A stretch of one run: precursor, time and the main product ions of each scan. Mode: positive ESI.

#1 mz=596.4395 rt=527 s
[(81.0327,21)  (86.0580,92)  (87.0433,64)  (89.0603,31)  (99.0830,31)  (117.0524,100)  (117.0921,91)  (131.0982,45)  (166.1309,26)  (175.1332,60)  (187.1310,31)  (206.1388,25)  (227.1971,44)  (233.1416,31)  (233.1753,59)  (309.3541,22)  (310.3059,61)  (311.3026,50)  (312.3052,22)  (447.3023,24)  (593.6007,63)  (594.4200,30)]

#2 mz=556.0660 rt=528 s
[(81.0306,4)  (81.0706,5)  (87.0442,6)  (115.0730,5)  (117.0900,25)  (133.0858,4)  (137.1028,6)  (146.1112,3)  (157.1025,9)  (159.1204,4)  (175.1316,17)  (177.1134,5)  (186.1260,9)  (215.1456,6)  (233.1724,10)  (244.1683,4)  (263.2344,4)  (273.1794,7)  (429.2833,5)  (545.3582,4)  (553.4067,100)  (554.4125,29)]

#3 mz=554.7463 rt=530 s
[(81.0312,44)  (81.0686,15)  (99.0789,12)  (117.0909,100)  (118.0932,21)  (146.1129,21)  (159.1101,11)  (159.1355,12)  (175.1340,73)  (186.1261,14)  (198.1348,11)  (215.1458,19)  (225.1624,12)  (227.1992,37)  (233.1705,18)  (244.1680,27)  (253.1866,17)  (271.2034,15)  (283.2807,12)  (291.2159,15)  (371.2332,13)  (505.3439,16)]

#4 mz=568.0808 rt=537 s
[(87.0434,11)  (101.0939,17)  (117.0901,88)  (118.0946,13)  (137.1039,21)  (146.1140,31)  (166.1261,14)  (175.1344,54)  (204.1571,13)  (233.1757,10)  (282.2810,77)  (283.2836,35)  (299.3044,24)  (309.3302,14)  (310.3127,100)  (311.3194,26)  (327.3352,15)  (328.3453,11)  (349.2527,13)  (565.5634,76)  (566.4551,10)  (566.5698,66)]

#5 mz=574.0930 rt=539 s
[(81.0300,21)  (101.0942,10)  (117.0913,100)  (135.1147,9)  (137.1116,9)  (146.1107,19)  (175.1343,34)  (186.1213,23)  (199.1282,12)  (215.1443,26)  (233.1738,31)  (244.1717,13)  (245.1736,10)  (277.2200,16)  (291.2129,11)  (313.2003,10)  (389.2449,9)  (429.2879,11)  (487.3278,12)  (559.4623,9)  (571.4370,18)  (572.0339,20)]

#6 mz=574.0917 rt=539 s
[(81.0302,25)  (99.0805,20)  (100.0813,11)  (115.0736,23)  (117.0903,100)  (118.0945,16)  (146.1115,11)  (175.1331,71)  (204.1541,27)  (215.1439,27)  (233.1764,31)  (243.0302,10)  (256.1598,9)  (273.1903,16)  (291.2156,29)  (309.2235,12)  (331.2190,10)  (447.3193,14)  (545.3630,13)  (559.4767,15)  (571.4203,21)  (572.0518,23)]

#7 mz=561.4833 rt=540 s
[(85.0615,6)  (95.0815,8)  (117.0920,19)  (181.1237,6)  (203.1913,8)  (211.1459,5)  (263.2016,6)  (279.2333,7)  (281.2941,8)  (282.2264,7)  (282.2792,100)  (283.2868,7)  (297.3245,6)  (299.3032,11)  (309.3297,21)  (310.3117,98)  (327.3302,12)  (525.4737,8)  (558.4708,7)  (559.3828,41)  (559.4745,65)  (561.4910,37)]

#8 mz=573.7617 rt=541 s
[(81.0313,15)  (115.0767,18)  (117.0903,100)  (146.1173,10)  (159.1337,6)  (166.1062,7)  (175.1344,46)  (175.1698,6)  (186.1198,16)  (187.1304,6)  (204.1504,11)  (215.1480,13)  (227.2016,15)  (233.1757,46)  (265.2137,7)  (291.2165,6)  (293.2228,7)  (302.7098,6)  (331.2208,7)  (563.3901,6)  (571.4171,9)  (572.0317,8)]

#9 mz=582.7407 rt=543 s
[(81.0287,17)  (101.0598,14)  (117.0906,41)  (175.1351,18)  (186.1265,19)  (227.2009,20)  (267.1773,10)  (282.2874,27)  (286.8603,10)  (291.2216,12)  (310.3124,16)  (311.3126,11)  (324.2957,13)  (411.9785,13)  (558.0143,34)  (563.5299,18)  (577.0834,12)  (579.5454,14)  (579.8682,10)  (580.3932,86)  (580.5477,16)  (580.8873,100)]

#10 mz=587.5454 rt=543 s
[(87.0432,26)  (117.0899,23)  (147.1114,5)  (175.1328,12)  (243.9378,9)  (245.9311,6)  (261.1386,6)  (269.0402,5)  (283.2622,6)  (290.9162,7)  (326.2693,15)  (329.9522,7)  (406.3973,7)  (419.1152,8)  (455.3025,6)  (497.3281,6)  (532.2459,8)  (558.0104,38)  (571.4434,5)  (584.4588,6)  (585.4833,17)  (587.5492,100)]

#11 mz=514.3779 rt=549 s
[(97.1014,23)  (98.9871,23)  (117.0903,42)  (118.0957,37)  (129.0145,37)  (129.0540,34)  (142.1635,30)  (187.0948,42)  (213.9934,24)  (227.2052,100)  (255.2313,64)  (267.1672,76)  (283.2641,48)  (324.2885,27)  (399.2275,23)  (435.3600,29)  (436.3651,29)  (456.9220,28)  (481.4039,28)  (511.3901,28)  (511.4622,52)  (512.4277,24)]

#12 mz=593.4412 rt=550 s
[(99.0775,10)  (101.0594,14)  (117.0898,100)  (140.0803,10)  (146.1150,9)  (175.1344,55)  (186.1225,29)  (196.1415,13)  (217.1792,9)  (233.1728,12)  (244.1721,21)  (255.1541,10)  (291.2231,15)  (292.2171,15)  (299.3103,10)  (310.3034,28)  (311.3168,14)  (313.1982,14)  (349.2571,10)  (371.2328,11)  (487.3223,11)  (591.3488,9)]

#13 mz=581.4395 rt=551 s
[(227.2006,1)  (581.4391,100)]

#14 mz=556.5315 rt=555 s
[(87.0454,25)  (97.0973,13)  (171.1395,29)  (227.2014,21)  (228.2019,13)  (240.2696,11)  (251.0361,13)  (252.2688,26)  (255.2299,13)  (270.2788,52)  (283.2627,27)  (518.5008,11)  (520.5175,33)  (536.4926,11)  (537.4984,18)  (538.5184,59)  (539.5164,29)  (554.4235,18)  (554.5207,11)  (554.8692,11)  (554.9098,11)  (556.5373,100)]

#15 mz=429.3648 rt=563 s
[(85.0271,12)  (97.0629,12)  (109.1071,12)  (111.1153,12)  (139.0749,13)  (151.0738,14)  (161.0941,18)  (163.1055,11)  (165.0894,100)  (167.0730,59)  (168.0745,15)  (175.1118,16)  (177.0927,38)  (179.0729,21)  (179.1079,15)  (191.1082,19)  (205.1224,26)  (233.0757,12)  (385.3497,27)  (386.3454,43)  (387.3575,12)  (427.3057,94)]

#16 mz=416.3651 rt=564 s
[(81.0697,4)  (83.0865,4)  (119.0851,3)  (122.0732,3)  (125.1272,3)  (135.0779,3)  (137.0598,3)  (150.0648,4)  (150.9744,4)  (151.0746,64)  (152.0756,4)  (153.0788,2)  (163.0760,4)  (173.0922,2)  (175.1103,2)  (177.0921,6)  (191.1065,15)  (192.1118,5)  (205.1223,3)  (219.1503,2)  (381.2978,3)  (416.3654,100)]

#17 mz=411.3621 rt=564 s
[(97.0645,11)  (97.0986,7)  (109.0655,26)  (109.1047,8)  (110.0682,15)  (123.0853,12)  (131.0868,9)  (135.1185,7)  (171.1291,7)  (191.1079,5)  (199.1500,5)  (203.1424,7)  (213.1615,8)  (227.1992,5)  (249.1510,5)  (253.1905,13)  (255.2022,6)  (301.1421,5)  (313.2796,6)  (343.9741,6)  (366.3847,6)  (411.3656,100)]

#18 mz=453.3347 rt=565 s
[(123.0780,6)  (140.0441,6)  (187.0350,65)  (206.0498,6)  (291.2745,8)  (298.8013,8)  (411.2692,7)  (411.3695,13)  (412.3675,9)  (414.3690,6)  (449.3941,5)  (451.3896,10)  (453.3311,100)]

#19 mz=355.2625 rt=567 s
[(81.0694,7)  (83.0506,6)  (95.0843,9)  (108.0873,6)  (133.0992,9)  (135.1198,9)  (137.1340,6)  (145.0704,5)  (147.1158,6)  (149.1349,9)  (159.1174,14)  (160.1222,6)  (172.0808,6)  (174.1367,5)  (195.1369,8)  (200.1516,13)  (245.2294,7)  (257.2242,6)  (263.2080,5)  (275.2025,6)  (310.3111,5)  (355.2605,100)]

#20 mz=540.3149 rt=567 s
[(87.0444,11)  (122.0382,12)  (223.0056,12)  (251.0134,20)  (253.0113,15)  (254.2499,14)  (264.9768,15)  (275.0212,14)  (281.2915,17)  (282.2774,100)  (283.2833,40)  (299.0632,11)  (299.2990,11)  (322.0389,10)  (481.2794,15)  (482.2835,16)  (499.2883,19)  (514.2672,11)  (518.2927,10)  (519.4845,13)  (537.5323,27)  (538.5427,17)]

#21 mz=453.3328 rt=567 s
[(85.0298,8)  (97.0680,14)  (98.9828,7)  (100.0860,6)  (111.0801,9)  (117.0935,8)  (149.1352,7)  (187.0348,60)  (188.0485,9)  (205.0471,6)  (243.0754,5)  (246.1910,8)  (261.2581,4)  (283.1738,4)  (309.3217,6)  (411.3596,17)  (412.3616,16)  (450.3966,4)  (451.3979,11)  (453.3328,100)]

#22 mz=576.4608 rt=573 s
[(87.0453,8)  (109.0976,7)  (137.1281,8)  (159.1386,18)  (171.0663,9)  (244.1698,12)  (282.2905,7)  (293.2181,9)  (299.2650,13)  (323.3015,9)  (331.2355,9)  (339.2858,8)  (409.1568,7)  (507.4098,8)  (517.4351,8)  (556.4265,9)  (558.5200,8)  (572.8876,7)  (573.3589,47)  (573.4236,18)  (574.3514,18)  (576.4638,100)]

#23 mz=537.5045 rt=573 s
[(87.0455,18)  (142.0900,4)  (179.1428,5)  (181.1977,6)  (198.9146,6)  (211.2019,5)  (224.0624,4)  (224.1171,6)  (240.2323,5)  (262.2563,7)  (264.2696,9)  (281.2873,12)  (282.2792,100)  (283.2782,6)  (284.2805,8)  (299.0666,4)  (299.3055,9)  (310.1624,4)  (359.0357,4)  (397.3139,8)  (483.2061,5)  (518.5019,14)]

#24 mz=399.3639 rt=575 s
[(95.0833,10)  (109.0645,16)  (123.1161,5)  (124.0865,7)  (133.0644,5)  (135.1210,7)  (145.0917,8)  (175.1460,5)  (189.1676,12)  (229.1989,5)  (243.1209,5)  (243.1759,5)  (266.1322,5)  (272.1472,8)  (298.8426,7)  (302.2955,6)  (315.3001,6)  (353.2050,5)  (381.3331,5)  (381.3593,5)  (397.3510,5)  (399.3587,100)]

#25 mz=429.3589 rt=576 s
[(82.0729,18)  (85.1032,13)  (89.0610,19)  (93.0638,15)  (98.9751,15)  (137.0913,21)  (146.0721,13)  (149.0928,22)  (163.1113,16)  (165.0908,47)  (166.0945,24)  (175.1108,20)  (191.1041,15)  (203.1108,33)  (205.1246,24)  (214.1419,14)  (218.1240,14)  (219.1384,32)  (233.1578,26)  (381.2928,15)  (401.3390,23)  (427.3104,100)]

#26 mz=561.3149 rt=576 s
[(117.0898,7)  (124.0850,9)  (151.1446,5)  (160.1100,6)  (161.0081,6)  (194.0791,6)  (208.1823,5)  (264.2621,6)  (280.2649,10)  (282.2814,16)  (283.2734,5)  (291.1796,8)  (310.3180,23)  (311.3124,6)  (319.1843,5)  (457.2642,5)  (515.3245,14)  (544.5110,15)  (545.5139,5)  (558.5801,10)  (559.3840,100)  (559.5081,12)]

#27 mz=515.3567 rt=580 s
[(84.0354,5)  (98.9836,5)  (116.9929,7)  (162.1181,8)  (173.8718,8)  (185.1335,7)  (195.1072,6)  (240.1443,6)  (256.2600,6)  (267.1717,5)  (299.2553,7)  (325.2269,6)  (443.2317,7)  (454.4144,7)  (469.3130,6)  (473.2690,5)  (494.9930,6)  (512.4914,5)  (513.3301,11)  (513.3660,12)  (513.5961,5)  (515.3545,100)]

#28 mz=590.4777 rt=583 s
[(87.0437,7)  (98.9829,12)  (115.0790,9)  (165.0903,8)  (191.1043,8)  (285.0125,8)  (291.2426,8)  (301.1496,9)  (310.1898,8)  (310.3098,22)  (311.2957,8)  (367.2602,7)  (371.2486,8)  (397.3516,8)  (427.0135,8)  (529.3527,8)  (587.4124,10)  (587.5515,20)  (588.4324,14)  (588.5430,7)  (588.9064,16)  (590.4724,100)]

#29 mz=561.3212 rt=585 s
[(117.0939,6)  (175.1493,7)  (227.2017,38)  (228.1958,6)  (255.2293,12)  (282.2786,21)  (283.2648,13)  (284.2914,12)  (299.3035,6)  (310.3135,15)  (378.3857,7)  (474.2829,7)  (515.3143,17)  (516.3381,12)  (533.3373,6)  (543.4640,7)  (546.5296,13)  (559.3199,8)  (559.3826,93)  (559.4435,7)  (559.5202,15)  (561.3249,100)]

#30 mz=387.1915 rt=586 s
[(89.0637,11)  (179.1482,15)  (223.0627,10)  (316.2855,15)  (330.3227,12)  (339.3370,15)  (341.1873,31)  (384.7738,12)  (385.2664,100)]

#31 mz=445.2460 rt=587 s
[(91.0374,6)  (107.9677,5)  (111.1115,4)  (165.0865,5)  (177.0950,4)  (233.1293,5)  (245.1577,4)  (249.2338,3)  (313.1197,4)  (325.2832,5)  (399.2379,17)  (400.2293,3)  (418.3788,4)  (422.6578,4)  (429.0919,4)  (442.3709,3)  (443.2976,33)  (445.2430,100)]

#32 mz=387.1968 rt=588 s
[(97.0657,28)  (225.0473,18)  (227.0874,19)  (279.2333,12)  (283.1479,15)  (283.2940,24)  (329.1760,15)  (329.2034,9)  (341.1098,23)  (341.1869,21)  (374.1086,15)  (385.2574,100)  (385.3766,10)]

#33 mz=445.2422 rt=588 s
[(82.0676,5)  (107.9675,6)  (149.1343,8)  (165.0952,5)  (193.1241,5)  (210.1932,6)  (275.1239,10)  (291.1911,5)  (311.1379,6)  (341.2153,6)  (353.2314,7)  (357.1821,5)  (387.1974,4)  (399.2346,10)  (400.2112,5)  (422.9773,5)  (429.1514,5)  (442.2701,5)  (442.4184,4)  (443.3043,44)  (443.3381,77)  (445.2435,100)]

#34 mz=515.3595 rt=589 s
[(81.0334,87)  (84.0460,50)  (109.1015,92)  (135.1127,58)  (149.1319,63)  (181.9510,84)  (199.1491,61)  (249.1668,63)  (261.2284,89)  (264.8225,68)  (273.1547,92)  (348.7941,100)  (350.2634,50)  (369.2342,58)  (428.3216,55)  (428.9820,68)  (457.3193,68)  (461.2286,89)  (469.3144,61)  (472.2951,53)  (513.3204,61)  (513.5010,61)]

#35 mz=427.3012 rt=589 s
[(123.1176,10)  (155.1823,5)  (165.0882,23)  (187.1130,5)  (191.0970,5)  (205.1239,6)  (207.0968,7)  (207.1825,7)  (208.9083,4)  (212.1708,4)  (247.0145,7)  (284.8076,7)  (285.9808,6)  (333.2914,4)  (379.3307,8)  (425.2889,13)  (425.4017,10)  (427.3017,100)]

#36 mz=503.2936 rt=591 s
[(135.0986,24)  (210.0847,24)  (227.0912,26)  (228.0556,41)  (319.0509,23)  (412.2769,39)  (457.2719,93)  (476.4000,22)  (477.4106,34)  (500.3922,43)  (500.4518,27)  (501.3311,100)]

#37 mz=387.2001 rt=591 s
[(82.9466,9)  (227.0057,5)  (273.2242,5)  (339.3437,7)  (341.1886,30)  (343.2089,4)  (345.0378,8)  (373.3248,9)  (385.2592,33)  (387.1988,100)]

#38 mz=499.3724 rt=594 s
[(107.0490,7)  (109.1047,7)  (119.0822,6)  (133.0228,27)  (168.0731,8)  (171.1396,6)  (175.1424,7)  (179.1758,8)  (254.2879,7)  (285.8219,6)  (291.0974,6)  (291.2411,5)  (438.2279,7)  (444.2984,5)  (452.2999,6)  (457.2712,10)  (457.3655,6)  (496.3503,6)  (496.5813,7)  (497.2430,9)  (497.3538,11)  (499.3672,100)]

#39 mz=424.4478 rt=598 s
[(87.0427,45)  (123.1197,43)  (175.1356,63)  (200.1995,51)  (202.2118,55)  (228.2232,100)  (256.2672,59)  (267.1476,57)  (281.1046,33)  (293.2163,39)  (335.8279,37)  (347.1091,39)  (347.3013,53)  (356.1766,31)  (365.2443,59)  (377.3288,39)  (379.2956,41)  (379.3233,41)  (407.3419,39)  (408.2811,73)  (422.2634,61)]

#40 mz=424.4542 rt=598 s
[(101.0720,3)  (116.1096,8)  (172.1689,6)  (186.1514,7)  (195.1247,11)  (200.2062,15)  (203.0707,4)  (203.1315,7)  (223.1156,6)  (256.2602,11)  (257.2643,8)  (312.7896,4)  (324.3309,4)  (365.2423,4)  (377.3350,16)  (379.3082,4)  (408.0063,5)  (409.2766,6)  (409.3148,5)  (422.3705,4)  (424.4502,100)]

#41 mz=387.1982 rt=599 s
[(89.0596,9)  (230.0724,3)  (246.2461,5)  (273.1738,6)  (339.3417,4)  (341.1902,6)  (342.1965,7)  (369.0428,3)  (371.2147,3)  (385.2551,37)  (387.1984,100)]

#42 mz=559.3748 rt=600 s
[(87.0463,7)  (124.0901,4)  (125.1299,4)  (223.0636,5)  (226.1185,4)  (264.2764,4)  (366.3203,5)  (375.2159,5)  (425.9384,7)  (457.2797,9)  (459.2888,4)  (469.3191,7)  (483.2948,4)  (498.9686,4)  (502.3115,4)  (513.3784,4)  (515.3102,6)  (555.2280,4)  (556.3641,6)  (556.4008,6)  (557.3672,12)  (559.3801,100)]

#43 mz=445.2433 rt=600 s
[(106.9513,4)  (107.9563,5)  (133.0894,5)  (140.0704,4)  (152.0759,6)  (157.0141,4)  (176.0877,6)  (184.0734,3)  (219.1930,5)  (231.1753,5)  (273.0373,3)  (325.8210,4)  (341.1399,6)  (360.0215,6)  (369.2387,6)  (399.2315,11)  (438.9029,4)  (443.2157,4)  (443.2981,36)  (443.3352,42)  (443.4439,5)  (445.2451,100)]

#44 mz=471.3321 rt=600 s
[(98.9835,3)  (119.0770,4)  (126.0856,5)  (171.0168,6)  (205.2038,6)  (229.0060,4)  (239.1547,3)  (251.0532,6)  (272.8165,4)  (347.1474,5)  (424.7973,3)  (468.2718,4)  (468.3364,5)  (468.7553,3)  (469.3103,3)  (471.3313,100)]

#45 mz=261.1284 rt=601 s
[(190.1275,8)  (191.8987,8)  (212.2373,5)  (228.8879,7)  (261.1292,100)]

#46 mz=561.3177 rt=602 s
[(139.1168,5)  (204.1541,6)  (214.1485,5)  (264.2691,36)  (265.2684,6)  (282.2892,9)  (284.3025,6)  (309.3359,5)  (310.3154,11)  (346.3060,5)  (368.1504,4)  (478.3583,5)  (515.3187,12)  (516.3250,5)  (545.6406,5)  (546.5220,25)  (547.5118,8)  (558.5323,6)  (559.2771,5)  (559.3817,100)  (559.5192,16)  (561.3256,84)]

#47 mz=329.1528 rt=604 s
[(113.0942,11)  (258.1536,10)  (283.1536,7)  (305.9713,6)  (327.1901,9)  (327.2225,5)  (329.1557,100)]

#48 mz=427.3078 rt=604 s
[(79.0552,9)  (90.9767,9)  (165.0908,6)  (205.1234,7)  (231.1615,4)  (257.0734,7)  (405.7869,5)  (405.9518,6)  (409.2775,5)  (425.1705,7)  (425.2195,5)  (425.3011,6)  (425.3419,11)  (427.3041,100)]

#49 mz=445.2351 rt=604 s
[(87.0437,6)  (123.1116,7)  (140.0404,5)  (154.0637,6)  (157.1002,9)  (167.0771,8)  (186.1017,5)  (203.1076,6)  (307.2638,5)  (332.3016,5)  (341.1765,12)  (342.1956,10)  (399.2468,6)  (400.2334,5)  (422.9847,7)  (440.4192,9)  (440.9970,5)  (443.0103,8)  (443.2537,7)  (443.3001,39)  (443.3294,26)  (445.2372,100)]

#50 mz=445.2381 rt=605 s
[(91.0402,7)  (95.0842,11)  (107.9671,7)  (193.1849,9)  (199.1666,11)  (203.1132,6)  (279.1426,7)  (321.2104,8)  (399.2424,7)  (417.3747,5)  (426.3739,6)  (443.1889,8)  (443.2587,8)  (443.2931,47)  (443.3344,32)  (445.2394,100)]

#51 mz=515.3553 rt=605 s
[(98.9826,6)  (133.0367,5)  (197.0929,6)  (257.1336,4)  (273.2386,8)  (283.2548,6)  (286.9902,6)  (320.9919,5)  (357.1387,4)  (435.8436,5)  (461.2614,4)  (469.3155,9)  (506.7081,6)  (513.3339,7)  (513.3922,12)  (513.5081,4)  (515.3533,100)]

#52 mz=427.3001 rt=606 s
[(150.0697,5)  (165.0941,4)  (191.1009,4)  (201.0732,3)  (205.1197,4)  (283.2052,6)  (317.1275,5)  (338.1767,4)  (367.3335,3)  (368.2247,7)  (424.6751,4)  (427.3031,100)]

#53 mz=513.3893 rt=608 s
[(89.0599,15)  (147.0403,28)  (256.2633,9)  (283.2729,12)  (411.3298,16)  (431.1344,10)  (444.9497,14)  (456.3810,13)  (468.4337,10)  (469.3177,14)  (470.3215,8)  (472.1003,8)  (472.9948,11)  (493.2645,8)  (494.4065,9)  (500.4191,8)  (510.2008,8)  (510.3658,20)  (510.4039,22)  (511.4088,11)  (511.5492,8)  (513.3887,100)]

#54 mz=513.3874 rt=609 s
[(84.0919,7)  (85.0274,7)  (133.0837,11)  (133.1057,7)  (147.0408,43)  (195.1204,6)  (228.2342,7)  (283.1800,12)  (283.2586,11)  (324.8257,6)  (411.2753,6)  (493.3459,7)  (496.4326,6)  (506.6809,6)  (510.2531,10)  (510.4160,6)  (510.4461,8)  (511.2878,7)  (511.3622,9)  (511.4065,16)  (511.4425,13)  (513.3915,100)]

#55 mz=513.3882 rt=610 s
[(83.0881,14)  (147.0354,31)  (199.0013,13)  (254.2452,12)  (283.2733,10)  (318.2971,12)  (366.2650,9)  (433.0048,10)  (465.4228,10)  (466.3835,8)  (469.2459,9)  (469.3187,11)  (470.3765,11)  (471.2891,8)  (510.3558,13)  (511.2513,10)  (511.4023,18)  (513.3869,100)]

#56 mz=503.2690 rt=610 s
[(80.9707,13)  (111.1176,11)  (121.0277,13)  (149.0391,15)  (164.0608,18)  (309.8018,13)  (317.3259,24)  (353.2281,13)  (360.3135,12)  (399.2341,26)  (400.2372,13)  (447.2709,14)  (455.2777,12)  (457.2141,15)  (457.2859,100)  (458.2965,17)  (485.2993,13)  (500.4412,15)  (501.3181,41)  (501.3810,15)]

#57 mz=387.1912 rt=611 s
[(121.1031,9)  (123.1161,9)  (135.1161,9)  (225.0456,10)  (255.2327,8)  (284.1539,12)  (301.2951,7)  (321.3148,7)  (323.9683,11)  (339.3489,12)  (341.1993,15)  (371.2273,8)  (382.7607,7)  (385.1988,10)  (385.2577,100)  (385.3365,8)  (385.3978,10)]

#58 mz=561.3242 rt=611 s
[(80.9436,5)  (84.0912,6)  (102.1261,3)  (127.0774,4)  (199.1452,4)  (282.2785,13)  (283.2887,8)  (307.1864,4)  (310.3123,9)  (349.9745,4)  (397.1734,4)  (437.1964,5)  (458.2796,4)  (469.3060,4)  (479.3388,4)  (515.3226,14)  (559.1078,6)  (559.3795,100)  (559.4639,10)  (559.5185,9)  (559.7020,5)  (561.3242,88)]

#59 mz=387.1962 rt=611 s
[(109.0985,4)  (127.1134,4)  (149.1341,5)  (163.1498,4)  (165.0688,3)  (177.1631,6)  (237.1503,5)  (249.0932,4)  (283.2620,4)  (284.1727,4)  (299.2777,3)  (309.2440,3)  (317.1556,3)  (341.1867,3)  (385.2567,20)  (385.2848,10)  (385.3925,4)  (387.1974,100)]

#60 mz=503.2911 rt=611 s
[(111.0378,4)  (133.0877,4)  (167.0696,5)  (207.1579,6)  (295.1931,4)  (337.1678,3)  (360.1940,3)  (397.1830,3)  (399.2402,2)  (433.3597,4)  (457.2805,14)  (458.2814,3)  (483.4898,3)  (500.5213,3)  (501.2517,3)  (501.3036,8)  (501.3687,12)  (503.2867,100)]

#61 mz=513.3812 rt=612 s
[(99.1149,67)  (133.0234,100)  (167.0910,33)  (180.1038,37)  (237.2237,76)  (243.2243,31)  (329.1736,39)  (369.2543,37)  (371.7073,39)  (426.3578,43)  (456.3442,53)  (466.9100,39)  (469.3015,39)  (470.3230,82)  (473.2741,35)  (482.9326,65)  (497.4405,37)  (504.2938,39)  (509.5636,31)  (511.3163,41)  (511.4002,37)  (511.4521,51)]

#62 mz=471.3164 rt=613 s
[(107.0853,90)  (133.0975,65)  (147.1208,62)  (186.1284,78)  (275.0026,58)  (307.0906,48)  (313.1684,50)  (424.3360,55)  (427.2599,58)  (468.4344,100)  (469.2512,75)  (469.3235,70)  (469.3614,80)  (469.4362,72)]

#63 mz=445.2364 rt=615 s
[(147.0099,7)  (189.1226,7)  (193.1491,4)  (194.1038,5)  (226.1193,4)  (237.1434,7)  (265.0414,7)  (269.9022,6)  (328.2697,5)  (359.0210,5)  (364.0977,5)  (399.2382,16)  (400.2308,13)  (439.2654,5)  (442.3878,4)  (442.4126,4)  (443.2532,4)  (443.2997,22)  (443.3385,25)  (443.4213,4)  (445.2419,100)]

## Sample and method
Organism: Homo sapiens
Acquired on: maXis
Study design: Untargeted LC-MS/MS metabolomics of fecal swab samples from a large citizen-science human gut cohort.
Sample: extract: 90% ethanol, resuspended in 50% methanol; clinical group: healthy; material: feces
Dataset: AmericanGut3K dataset
